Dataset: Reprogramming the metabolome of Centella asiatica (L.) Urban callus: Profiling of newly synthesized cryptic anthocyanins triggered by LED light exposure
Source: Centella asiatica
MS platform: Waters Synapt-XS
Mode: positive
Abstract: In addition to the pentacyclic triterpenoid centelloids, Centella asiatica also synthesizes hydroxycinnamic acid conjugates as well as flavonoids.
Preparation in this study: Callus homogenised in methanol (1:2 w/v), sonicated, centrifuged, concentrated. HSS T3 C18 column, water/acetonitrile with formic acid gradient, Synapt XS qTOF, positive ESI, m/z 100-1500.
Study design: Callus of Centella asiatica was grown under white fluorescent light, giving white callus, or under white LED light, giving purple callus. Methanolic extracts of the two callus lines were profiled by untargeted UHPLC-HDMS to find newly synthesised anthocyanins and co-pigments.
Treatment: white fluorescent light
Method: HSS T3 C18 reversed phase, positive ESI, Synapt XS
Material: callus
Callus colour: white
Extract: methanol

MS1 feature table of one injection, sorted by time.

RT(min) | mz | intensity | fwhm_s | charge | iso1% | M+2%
0.74 | 182.005 | 2.6e3 | 2 | - | - | -
0.74 | 142.110 | 2.0e3 | 4 | - | - | -
0.74 | 147.126 | 1.1e3 | 1 | - | - | -
0.74 | 311.975 | 9.7e2 | 3 | 1 | 12 | -
0.74 | 140.974 | 8.3e2 | 2 | - | - | -
0.75 | 156.091 | 1.5e3 | 2 | - | - | -
0.75 | 146.178 | 9.3e2 | 3 | - | - | -
0.76 | 320.897 | 1.8e3 | 1 | - | - | -
0.76 | 304.920 | 9.6e2 | 1 | - | - | -
0.76 | 336.874 | 8.9e2 | 1 | - | - | -
0.76 | 236.928 | 8.5e2 | 1 | - | - | -
0.77 | 164.089 | 3.6e3 | 3 | 1 | 8 | -
0.77 | 212.862 | 3.3e3 | 1 | - | - | -
0.77 | 364.824 | 8.6e2 | 1 | - | - | -
0.78 | 242.949 | 9.3e2 | 3 | - | - | -
0.78 | 274.898 | 8.8e3 | 2 | 1 | 3 | 18
0.78 | 290.874 | 6.6e3 | 2 | 1 | 3 | 30
0.78 | 258.923 | 3.5e3 | 2 | - | - | -
0.78 | 206.904 | 3.4e3 | 3 | - | - | -
0.78 | 190.930 | 2.2e3 | 3 | - | - | -
0.78 | 358.867 | 2.1e3 | 2 | - | - | -
0.78 | 426.861 | 1.7e3 | 2 | - | - | -
0.78 | 342.891 | 1.6e3 | 2 | - | - | -
0.78 | 442.837 | 1.5e3 | 2 | - | - | -
0.78 | 510.831 | 1.4e3 | 2 | - | - | -
0.78 | 494.856 | 9.4e2 | 2 | - | - | -
0.78 | 122.935 | 9.2e2 | 3 | - | - | -
0.78 | 410.886 | 8.8e2 | 2 | - | - | -
0.79 | 526.804 | 1.1e3 | 3 | - | - | -
0.79 | 232.010 | 8.6e2 | 3 | - | - | -
0.79 | 212.872 | 6.4e3 | 1 | - | - | -
0.79 | 196.896 | 2.8e3 | 1 | - | - | -
0.79 | 174.912 | 9.8e2 | 1 | - | - | -
0.80 | 214.870 | 1.0e3 | 1 | - | - | -
0.81 | 264.871 | 1.2e3 | 1 | - | - | -
0.81 | 319.048 | 8.3e2 | 1 | - | - | -
0.81 | 251.054 | 1.0e4 | 1 | 1 | 5 | 14
0.81 | 235.078 | 5.4e3 | 1 | - | - | -
0.81 | 335.023 | 9.6e2 | 2 | - | - | -
0.81 | 338.216 | 9.1e2 | 2 | - | - | -
0.82 | 213.095 | 2.0e4 | 1 | 1 | 7 | 6
0.82 | 189.178 | 6.1e3 | 2 | 1 | 9 | -
0.82 | 197.120 | 2.9e3 | 2 | - | - | -
0.82 | 181.978 | 9.7e2 | 1 | - | - | -
0.82 | 188.193 | 8.2e2 | 1 | - | - | -
0.82 | 223.009 | 6.0e3 | 2 | 1 | 8 | 11
0.82 | 349.262 | 1.6e3 | 1 | 1 | 20 | -
0.82 | 175.135 | 8.6e4 | 2 | 1 | 8 | 1
0.82 | 207.033 | 3.9e3 | 2 | - | - | -
0.82 | 158.107 | 9.6e2 | 2 | - | - | -
0.83 | 189.152 | 6.5e3 | 1 | 1 | 8 | -
0.83 | 243.206 | 5.3e3 | 1 | - | - | -
0.83 | 169.074 | 2.1e3 | 1 | - | - | -
0.84 | 147.090 | 1.4e4 | 1 | 1 | 6 | -
0.84 | 185.050 | 1.2e4 | 2 | 1 | 5 | 7
0.84 | 104.117 | 9.8e2 | 1 | - | - | -
0.84 | 270.227 | 6.3e3 | 1 | - | - | -
0.84 | 130.061 | 9.3e2 | 1 | - | - | -
0.84 | 148.074 | 5.0e3 | 2 | - | - | -
0.85 | 176.120 | 3.1e3 | 2 | 1 | 10 | -
0.85 | 159.091 | 1.8e3 | 2 | - | - | -
0.86 | 214.079 | 2.2e3 | 2 | - | - | -
0.87 | 249.061 | 3.4e3 | 2 | 1 | 9 | 15
0.87 | 233.084 | 1.4e3 | 2 | - | - | -
0.88 | 219.047 | 3.8e4 | 2 | 1 | 6 | 6
0.88 | 203.072 | 1.9e4 | 2 | 1 | 5 | 1
0.88 | 325.142 | 6.4e3 | 1 | 1 | 10 | -
0.88 | 342.171 | 2.6e3 | 1 | - | - | -
0.88 | 289.117 | 1.5e3 | 1 | - | - | -
0.88 | 282.113 | 8.2e2 | 3 | 2 | 36 | -
0.88 | 203.170 | 6.4e3 | 1 | 1 | 11 | -
0.88 | 180.103 | 8.3e2 | 3 | - | - | -
0.88 | 427.134 | 9.0e2 | 2 | - | - | -
0.89 | 229.080 | 2.1e4 | 2 | 1 | 7 | 5
0.89 | 455.158 | 6.8e3 | 2 | 1 | 15 | 11
0.89 | 191.120 | 3.4e5 | 2 | 1 | 6 | 1
0.89 | 174.092 | 8.4e3 | 2 | 1 | 10 | -
0.89 | 213.104 | 3.7e3 | 2 | 1 | 10 | -
0.89 | 173.108 | 2.4e3 | 2 | - | - | -
0.89 | 439.182 | 1.5e3 | 2 | - | - | -
0.90 | 209.122 | 3.0e3 | 2 | 1 | 16 | -
0.90 | 695.337 | 1.2e3 | 1 | - | - | -
0.90 | 543.183 | 8.2e3 | 2 | 1 | 17 | 10
0.90 | 527.207 | 2.2e3 | 4 | 1 | 21 | 8
0.90 | 544.184 | 1.6e3 | 2 | 1 | 51 | 12
0.90 | 286.119 | 3.0e4 | 1 | 1 | 12 | 2
0.90 | 162.091 | 1.5e3 | 2 | - | - | -
0.91 | 260.077 | 4.0e3 | 2 | 1 | 11 | -
0.91 | 291.095 | 1.4e3 | 1 | - | - | -
0.91 | 244.102 | 1.2e3 | 2 | - | - | -
0.91 | 307.071 | 3.8e3 | 1 | - | - | -
0.91 | 293.091 | 2.0e3 | 1 | - | - | -
0.92 | 217.101 | 1.6e3 | 2 | 1 | 14 | -
0.92 | 458.230 | 9.6e3 | 1 | 1 | 17 | 4
0.92 | 476.241 | 4.9e3 | 1 | 1 | 20 | 4
0.92 | 490.222 | 2.0e3 | 2 | 1 | 19 | -
0.93 | 366.142 | 3.3e3 | 2 | 1 | 23 | -
0.93 | 707.281 | 1.1e3 | 2 | 1 | 33 | -
0.93 | 381.115 | 1.3e5 | 2 | 1 | 9 | 5
0.93 | 404.214 | 5.4e3 | 2 | 1 | 15 | 3
0.93 | 238.114 | 5.2e3 | 2 | 1 | 9 | -
0.93 | 363.102 | 5.2e3 | 1 | 1 | 14 | 5
0.93 | 342.172 | 3.2e3 | 1 | - | - | -
0.93 | 289.117 | 8.5e2 | 2 | - | - | -
0.94 | 365.139 | 3.1e4 | 2 | - | - | -
0.94 | 360.183 | 2.8e4 | 2 | 1 | 12 | 2
0.94 | 204.106 | 9.9e3 | 1 | 1 | 9 | -
0.94 | 325.143 | 4.2e3 | 2 | - | - | -
0.94 | 222.118 | 2.8e3 | 1 | 1 | 11 | -
0.94 | 525.172 | 2.1e3 | 1 | 1 | 23 | -
0.94 | 186.093 | 1.9e3 | 2 | - | - | -
0.94 | 432.211 | 1.6e3 | 2 | 1 | 21 | -
0.94 | 504.240 | 1.0e3 | 2 | 1 | 32 | -
0.94 | 446.228 | 1.0e3 | 2 | 1 | 21 | -
0.94 | 347.126 | 9.8e2 | 1 | - | - | -
0.94 | 224.133 | 9.6e2 | 1 | - | - | -
0.95 | 258.168 | 2.2e3 | 2 | - | - | -
0.95 | 522.250 | 1.5e3 | 3 | 1 | 16 | -
0.95 | 705.250 | 9.5e2 | 2 | - | - | -
0.95 | 291.157 | 2.2e3 | 2 | - | - | -
0.95 | 219.117 | 3.3e3 | 1 | - | - | -
0.95 | 478.203 | 2.3e3 | 1 | 1 | 21 | -
0.96 | 460.245 | 5.7e4 | 1 | 1 | 14 | 2
0.96 | 174.103 | 5.7e3 | 2 | - | - | -
0.96 | 384.186 | 3.0e3 | 1 | 1 | 15 | 5
0.96 | 277.127 | 2.1e3 | 2 | - | - | -
0.96 | 622.314 | 1.9e3 | 1 | - | - | -
0.96 | 348.102 | 1.8e3 | 2 | 1 | 14 | -
0.96 | 349.167 | 1.4e3 | 2 | 1 | 20 | -
0.96 | 229.140 | 1.4e3 | 2 | 1 | 25 | -
0.96 | 205.138 | 1.3e3 | 2 | - | - | -
0.96 | 308.118 | 1.1e4 | 2 | 1 | 13 | -
0.96 | 233.134 | 8.9e3 | 3 | 1 | 9 | -
0.96 | 146.107 | 2.4e3 | 2 | - | - | -
0.96 | 332.164 | 1.7e3 | 2 | 1 | 15 | -
0.96 | 203.123 | 1.0e3 | 2 | - | - | -
0.96 | 229.177 | 1.0e3 | 6 | - | - | -
0.96 | 235.141 | 1.4e4 | 2 | 1 | 12 | -
0.96 | 175.128 | 6.3e3 | 2 | - | - | -
0.96 | 172.077 | 4.1e3 | 2 | - | - | -
0.96 | 190.089 | 8.7e2 | 2 | - | - | -
0.97 | 158.105 | 2.3e3 | 2 | - | - | -
0.97 | 310.140 | 2.2e3 | 2 | - | - | -
0.97 | 305.055 | 2.1e3 | 3 | 1 | 15 | 11
0.98 | 231.012 | 3.2e4 | 2 | 1 | 6 | 6
0.98 | 215.037 | 1.3e4 | 2 | 1 | 6 | 1
0.98 | 210.081 | 4.1e3 | 2 | - | - | -
0.98 | 226.176 | 2.6e3 | 2 | 1 | 16 | -
0.98 | 182.098 | 7.3e3 | 2 | 1 | 13 | -
0.98 | 254.184 | 4.0e3 | 3 | 1 | 14 | -
0.99 | 524.247 | 2.8e3 | 2 | 1 | 24 | 5
0.99 | 165.070 | 9.1e2 | 2 | - | - | -
1.00 | 241.177 | 1.2e3 | 5 | 1 | 21 | -
1.01 | 611.120 | 1.1e3 | 4 | 1 | 22 | 26
1.02 | 557.171 | 1.0e3 | 5 | 1 | 36 | -
1.03 | 175.134 | 8.6e3 | 12 | - | - | -
1.03 | 148.058 | 1.0e3 | 5 | - | - | -
1.03 | 219.047 | 9.5e2 | 9 | - | - | -
1.11 | 362.131 | 8.3e2 | 17 | 2 | 39 | -
1.26 | 460.245 | 5.4e3 | 4 | - | - | -
1.27 | 461.248 | 1.1e3 | 4 | - | - | -
1.31 | 279.119 | 1.0e3 | 17 | - | - | -
1.34 | 348.102 | 2.4e3 | 2 | 1 | 11 | -
1.35 | 305.055 | 8.8e2 | 2 | - | - | -
1.37 | 308.120 | 2.9e4 | 2 | 1 | 10 | -
1.37 | 233.135 | 2.0e4 | 2 | 1 | 9 | -
1.37 | 175.125 | 1.7e4 | 2 | 1 | 8 | -
1.37 | 172.077 | 8.1e3 | 2 | 1 | 7 | -
1.37 | 150.072 | 3.5e3 | 2 | - | - | -
1.37 | 158.096 | 3.0e3 | 2 | - | - | -
1.37 | 190.089 | 2.1e3 | 2 | - | - | -
1.37 | 193.052 | 1.5e3 | 2 | - | - | -
1.37 | 192.105 | 1.5e3 | 1 | - | - | -
1.37 | 288.133 | 1.1e3 | 2 | - | - | -
1.37 | 454.191 | 9.2e2 | 2 | 1 | 18 | -
1.37 | 148.057 | 1.5e4 | 2 | 1 | 6 | 5
1.37 | 231.013 | 8.5e3 | 3 | 1 | 6 | 8
1.37 | 215.036 | 5.9e3 | 3 | 1 | 9 | -
1.37 | 349.168 | 1.2e3 | 2 | - | - | -
1.37 | 210.081 | 1.1e4 | 2 | 1 | 8 | 2
1.41 | 332.165 | 7.4e3 | 3 | 1 | 14 | 3
1.42 | 158.108 | 5.4e3 | 2 | 1 | 6 | -
1.43 | 307.113 | 1.4e3 | 2 | - | - | -
1.45 | 233.134 | 8.6e3 | 2 | 1 | 10 | -
1.50 | 525.249 | 1.2e3 | 7 | - | - | -
1.50 | 235.141 | 3.5e4 | 7 | 1 | 12 | 1
1.51 | 524.246 | 5.1e3 | 6 | - | - | -
1.54 | 165.070 | 2.5e3 | 6 | - | - | -
1.54 | 182.098 | 2.0e4 | 6 | 1 | 10 | 1
1.55 | 188.073 | 9.1e2 | 5 | - | - | -
1.57 | 162.074 | 7.5e3 | 5 | 1 | 9 | 6
1.62 | 229.176 | 1.5e3 | 12 | - | - | -
1.67 | 237.156 | 9.1e2 | 4 | - | - | -
1.71 | 201.105 | 8.5e2 | 6 | - | - | -
1.74 | 226.150 | 2.1e3 | 2 | 1 | 16 | -
1.74 | 231.106 | 1.9e3 | 5 | 1 | 18 | -
1.74 | 247.080 | 8.3e2 | 3 | - | - | -
1.75 | 279.119 | 1.4e3 | 16 | 1 | 21 | -
1.77 | 475.265 | 9.2e2 | 7 | 1 | 32 | 7
1.77 | 214.090 | 8.4e2 | 5 | - | - | -
1.79 | 474.262 | 5.1e3 | 6 | - | - | -
1.80 | 237.109 | 1.5e3 | 6 | - | - | -
1.87 | 226.176 | 3.1e3 | 5 | - | - | -
1.90 | 241.177 | 2.9e3 | 13 | - | - | -
1.90 | 258.148 | 8.4e2 | 2 | - | - | -
1.94 | 412.219 | 1.4e3 | 5 | 1 | 32 | -
1.94 | 474.262 | 3.9e3 | 6 | - | - | -
1.96 | 234.120 | 9.4e2 | 6 | - | - | -
1.96 | 263.093 | 9.4e2 | 2 | - | - | -
1.96 | 234.118 | 1.3e3 | 5 | - | - | -
1.98 | 268.128 | 1.0e4 | 3 | 1 | 11 | -
2.08 | 212.123 | 1.1e3 | 9 | - | - | -
2.08 | 226.176 | 1.6e4 | 5 | 1 | 11 | 1
2.09 | 209.148 | 1.8e3 | 4 | - | - | -
2.13 | 176.108 | 1.0e3 | 4 | - | - | -
2.16 | 160.122 | 2.4e3 | 7 | - | - | -
2.18 | 334.188 | 1.0e3 | 2 | 1 | 19 | -
2.18 | 334.193 | 8.1e2 | 3 | 1 | 24 | -
2.19 | 221.112 | 8.5e2 | 6 | - | - | -
2.25 | 185.109 | 1.2e3 | 11 | - | - | -
2.26 | 184.078 | 1.4e3 | 3 | 1 | 11 | -
2.27 | 254.184 | 2.9e4 | 4 | 1 | 11 | 1
2.28 | 371.274 | 1.2e3 | 4 | 1 | 26 | -
2.30 | 212.123 | 1.8e3 | 8 | 1 | 12 | -
2.30 | 195.094 | 8.4e2 | 8 | 1 | 14 | -
2.40 | 176.108 | 1.5e3 | 3 | 1 | 14 | -
2.41 | 199.126 | 1.0e3 | 6 | 1 | 15 | -
2.49 | 258.167 | 1.6e3 | 5 | - | - | -
2.49 | 155.096 | 5.4e3 | 4 | 1 | 8 | -
2.53 | 228.191 | 1.1e3 | 3 | 1 | 18 | -
2.53 | 374.143 | 4.9e3 | 3 | 1 | 17 | 3
2.54 | 344.129 | 4.2e3 | 4 | 1 | 14 | 3
2.58 | 312.157 | 1.1e3 | 5 | - | - | -
2.62 | 275.135 | 4.3e3 | 3 | 1 | 12 | -
2.62 | 203.158 | 1.0e3 | 3 | - | - | -
2.62 | 400.183 | 9.0e2 | 2 | - | - | -
2.63 | 270.179 | 6.1e3 | 3 | 1 | 11 | 3
2.63 | 253.151 | 3.1e3 | 3 | - | - | -
2.63 | 291.111 | 1.0e3 | 4 | 1 | 15 | -
2.63 | 505.296 | 1.3e3 | 2 | 1 | 27 | 6
2.65 | 383.180 | 9.6e2 | 2 | - | - | -
2.66 | 195.132 | 7.1e3 | 2 | 1 | 11 | -
2.66 | 194.147 | 1.0e3 | 2 | - | - | -
2.67 | 254.186 | 3.0e5 | 2 | 1 | 10 | 1
2.67 | 371.274 | 4.2e3 | 3 | 1 | 18 | 3
2.70 | 251.173 | 7.2e3 | 2 | 1 | 13 | 2
2.70 | 347.177 | 6.5e3 | 2 | 1 | 14 | -
2.70 | 418.173 | 6.2e3 | 1 | 1 | 19 | 4
2.70 | 312.157 | 2.1e3 | 2 | - | - | -
2.70 | 185.109 | 1.7e3 | 2 | - | - | -
2.70 | 298.142 | 9.3e2 | 2 | - | - | -
2.74 | 166.102 | 1.7e3 | 14 | - | - | -
2.82 | 279.120 | 1.4e3 | 20 | 1 | 15 | -
2.96 | 254.185 | 1.2e4 | 6 | 1 | 13 | -
3.19 | 342.172 | 8.7e2 | 6 | - | - | -
3.25 | 491.240 | 8.7e2 | 6 | 1 | 26 | -
3.27 | 166.102 | 1.7e5 | 8 | 1 | 8 | 1
3.27 | 347.127 | 1.1e3 | 8 | 1 | 22 | -
3.27 | 120.091 | 3.8e3 | 5 | 1 | 10 | -
3.27 | 490.237 | 3.7e3 | 6 | - | - | -
3.27 | 149.074 | 9.8e2 | 6 | - | - | -
3.45 | 465.231 | 8.4e2 | 6 | 1 | 23 | -
3.47 | 199.126 | 1.1e3 | 6 | - | - | -
3.56 | 342.172 | 9.3e2 | 11 | 1 | 19 | -
3.70 | 279.120 | 1.6e3 | 20 | - | - | -
3.77 | 322.159 | 1.5e3 | 5 | - | - | -
3.78 | 460.223 | 9.7e2 | 9 | - | - | -
3.82 | 249.084 | 1.7e3 | 8 | - | - | -
3.83 | 333.088 | 8.4e2 | 8 | - | - | -
3.83 | 231.071 | 1.7e3 | 8 | - | - | -
3.83 | 312.158 | 1.1e4 | 8 | 1 | 13 | -
3.85 | 317.113 | 1.7e3 | 8 | - | - | -
3.86 | 611.236 | 2.1e3 | 8 | - | - | -
3.86 | 606.281 | 8.8e2 | 5 | - | - | -
3.96 | 347.129 | 8.7e2 | 8 | - | - | -
3.97 | 347.132 | 8.8e2 | 3 | - | - | -
3.98 | 169.113 | 5.9e3 | 5 | - | - | -
4.14 | 522.249 | 8.9e2 | 8 | - | - | -
4.15 | 356.183 | 1.2e3 | 9 | - | - | -
4.15 | 314.162 | 9.3e2 | 9 | - | - | -
4.16 | 543.224 | 3.1e3 | 6 | - | - | -
4.16 | 907.337 | 8.3e2 | 9 | - | - | -
4.17 | 317.114 | 1.6e4 | 10 | 1 | 11 | -
4.17 | 227.123 | 1.3e4 | 7 | 1 | 12 | -
4.17 | 333.089 | 2.6e3 | 12 | 1 | 13 | 14
4.17 | 453.239 | 1.9e3 | 6 | 1 | 24 | 5
4.17 | 357.115 | 1.5e3 | 6 | - | - | -
4.17 | 608.230 | 1.0e3 | 9 | 1 | 24 | -
4.17 | 231.072 | 1.2e4 | 9 | 1 | 10 | -
4.18 | 312.157 | 5.2e4 | 9 | 1 | 9 | -
4.18 | 497.159 | 1.1e4 | 5 | 1 | 19 | 4
4.18 | 479.148 | 9.8e3 | 6 | 1 | 17 | 6
4.18 | 249.083 | 5.7e3 | 8 | 1 | 10 | -
4.18 | 521.246 | 4.2e3 | 7 | - | - | -
4.18 | 277.118 | 3.3e3 | 8 | 1 | 12 | -
4.18 | 525.194 | 1.5e3 | 4 | - | - | -
4.18 | 213.059 | 1.4e3 | 7 | - | - | -
4.18 | 443.123 | 1.2e3 | 6 | 1 | 26 | -
4.18 | 339.103 | 9.5e2 | 6 | - | - | -
4.18 | 927.296 | 8.1e2 | 7 | 1 | 39 | -
4.19 | 461.138 | 3.0e3 | 6 | - | - | -
4.20 | 290.113 | 8.7e2 | 8 | - | - | -
4.23 | 245.118 | 2.5e3 | 5 | 1 | 12 | -
4.26 | 434.265 | 8.3e2 | 6 | 1 | 18 | -
4.39 | 611.236 | 2.2e3 | 19 | - | - | -
4.42 | 461.136 | 1.1e3 | 2 | - | - | -
4.47 | 215.123 | 8.3e2 | 7 | - | - | -
4.49 | 357.246 | 3.8e3 | 5 | 1 | 19 | -
4.57 | 357.115 | 8.9e2 | 14 | - | - | -
4.64 | 454.243 | 8.9e2 | 5 | 1 | 24 | -
4.65 | 522.251 | 8.6e2 | 5 | 1 | 29 | -
4.65 | 227.124 | 1.5e4 | 18 | 1 | 10 | -
4.65 | 453.240 | 3.5e3 | 4 | - | - | -
4.65 | 461.138 | 3.1e3 | 6 | 1 | 19 | 9
4.65 | 480.152 | 1.8e3 | 8 | - | - | -
4.65 | 357.114 | 1.5e3 | 5 | 1 | 23 | -
4.65 | 386.182 | 1.3e3 | 4 | - | - | -
4.65 | 213.059 | 1.2e3 | 15 | - | - | -
4.65 | 314.162 | 9.1e2 | 14 | - | - | -
4.65 | 443.124 | 1.2e3 | 9 | 1 | 26 | -
4.66 | 521.247 | 3.9e3 | 5 | - | - | -
4.66 | 290.114 | 9.2e2 | 19 | - | - | -
4.66 | 497.160 | 8.7e3 | 5 | 1 | 17 | 4
4.66 | 543.225 | 3.3e3 | 19 | - | - | -
4.66 | 277.118 | 3.1e3 | 17 | 1 | 13 | -
4.66 | 525.193 | 1.5e3 | 5 | 1 | 24 | -
4.67 | 162.074 | 1.6e3 | 7 | - | - | -
4.67 | 339.102 | 1.0e3 | 5 | - | - | -
4.67 | 608.230 | 8.5e2 | 19 | - | - | -
4.67 | 479.149 | 1.0e4 | 6 | - | - | -
4.67 | 232.075 | 1.1e3 | 20 | - | - | -
4.68 | 356.184 | 1.1e3 | 13 | 1 | 24 | -
4.70 | 220.139 | 6.3e3 | 10 | - | - | -
4.82 | 201.143 | 1.1e3 | 5 | - | - | -
4.84 | 206.064 | 1.3e3 | 4 | - | - | -
4.93 | 472.182 | 1.2e3 | 4 | 1 | 30 | -
4.94 | 357.247 | 1.9e3 | 3 | - | - | -
5.00 | 357.246 | 1.2e3 | 3 | - | - | -
5.01 | 247.152 | 1.1e3 | 8 | - | - | -
5.06 | 356.189 | 4.3e3 | 6 | 1 | 15 | 4
5.06 | 339.160 | 3.7e3 | 5 | 1 | 15 | 4
5.06 | 321.148 | 3.5e3 | 5 | - | - | -
5.06 | 231.071 | 2.2e3 | 5 | - | - | -
5.07 | 303.136 | 4.8e3 | 5 | 1 | 15 | 3
5.07 | 377.120 | 1.0e3 | 7 | 1 | 15 | -
5.07 | 362.148 | 9.8e2 | 6 | - | - | -
5.07 | 249.084 | 1.2e3 | 4 | - | - | -
5.16 | 228.156 | 1.4e3 | 5 | - | - | -
5.19 | 385.256 | 1.6e3 | 5 | 1 | 16 | -
5.23 | 188.088 | 2.8e4 | 6 | 1 | 10 | 1
5.23 | 205.117 | 3.7e4 | 6 | 1 | 12 | -
5.24 | 544.273 | 6.0e3 | 7 | - | - | -
5.25 | 545.274 | 1.4e3 | 7 | - | - | -
5.28 | 543.270 | 2.9e4 | 7 | - | - | -
5.31 | 472.182 | 1.1e3 | 4 | - | - | -
5.32 | 454.236 | 8.6e2 | 4 | - | - | -
5.39 | 303.136 | 1.0e4 | 10 | 1 | 13 | -
5.39 | 321.148 | 8.4e3 | 10 | 1 | 12 | 2
5.39 | 339.159 | 6.7e3 | 7 | 1 | 14 | -
5.39 | 231.072 | 4.9e3 | 10 | 1 | 9 | -
5.39 | 249.084 | 2.7e3 | 9 | - | - | -
5.39 | 377.119 | 1.3e3 | 11 | - | - | -
5.50 | 216.165 | 8.7e2 | 1 | - | - | -
5.50 | 392.185 | 1.1e3 | 4 | - | - | -
5.51 | 215.160 | 1.1e4 | 4 | - | - | -
5.53 | 216.162 | 1.2e3 | 4 | - | - | -
5.54 | 197.148 | 1.1e3 | 5 | - | - | -
5.54 | 247.137 | 8.8e2 | 6 | - | - | -
5.55 | 355.135 | 1.3e3 | 10 | - | - | -
5.55 | 163.055 | 8.2e2 | 10 | - | - | -
5.57 | 329.212 | 1.3e3 | 9 | - | - | -
5.57 | 392.185 | 1.0e3 | 4 | - | - | -
5.60 | 454.236 | 1.5e3 | 4 | 1 | 26 | 7
5.63 | 229.140 | 2.0e3 | 7 | 1 | 13 | -
5.67 | 261.115 | 1.5e3 | 7 | 1 | 12 | -
5.67 | 362.148 | 1.4e3 | 11 | - | - | -
5.69 | 377.120 | 1.5e3 | 12 | - | - | -
5.71 | 228.156 | 9.4e2 | 4 | - | - | -
5.71 | 361.145 | 1.2e4 | 9 | 1 | 12 | 3
5.71 | 408.168 | 3.2e3 | 2 | 1 | 20 | 4
5.71 | 285.124 | 8.3e2 | 10 | - | - | -
5.72 | 303.136 | 1.4e4 | 8 | 1 | 12 | 3
5.72 | 249.084 | 2.6e3 | 9 | - | - | -
5.72 | 231.072 | 5.3e3 | 8 | 1 | 11 | -
5.73 | 356.188 | 1.3e4 | 10 | 1 | 13 | -
5.73 | 321.148 | 8.5e3 | 9 | 1 | 12 | 3
5.73 | 339.160 | 5.7e3 | 7 | 1 | 13 | -
5.73 | 677.315 | 1.5e3 | 2 | 1 | 31 | 10
5.73 | 181.103 | 8.8e2 | 7 | - | - | -
5.80 | 261.148 | 2.7e3 | 4 | - | - | -
5.92 | 195.131 | 1.3e3 | 4 | 1 | 14 | -
5.92 | 428.181 | 1.1e3 | 7 | 1 | 20 | -
5.97 | 408.169 | 4.4e4 | 3 | 1 | 15 | 2
6.00 | 237.146 | 2.3e3 | 3 | - | - | -
6.03 | 231.071 | 8.5e2 | 10 | 1 | 14 | -
6.04 | 361.144 | 2.9e3 | 5 | - | - | -
6.05 | 356.189 | 2.4e3 | 5 | 1 | 17 | -
6.05 | 303.136 | 3.8e3 | 7 | - | - | -
6.05 | 321.148 | 2.4e3 | 6 | 1 | 16 | -
6.07 | 261.169 | 2.7e3 | 4 | 1 | 15 | -
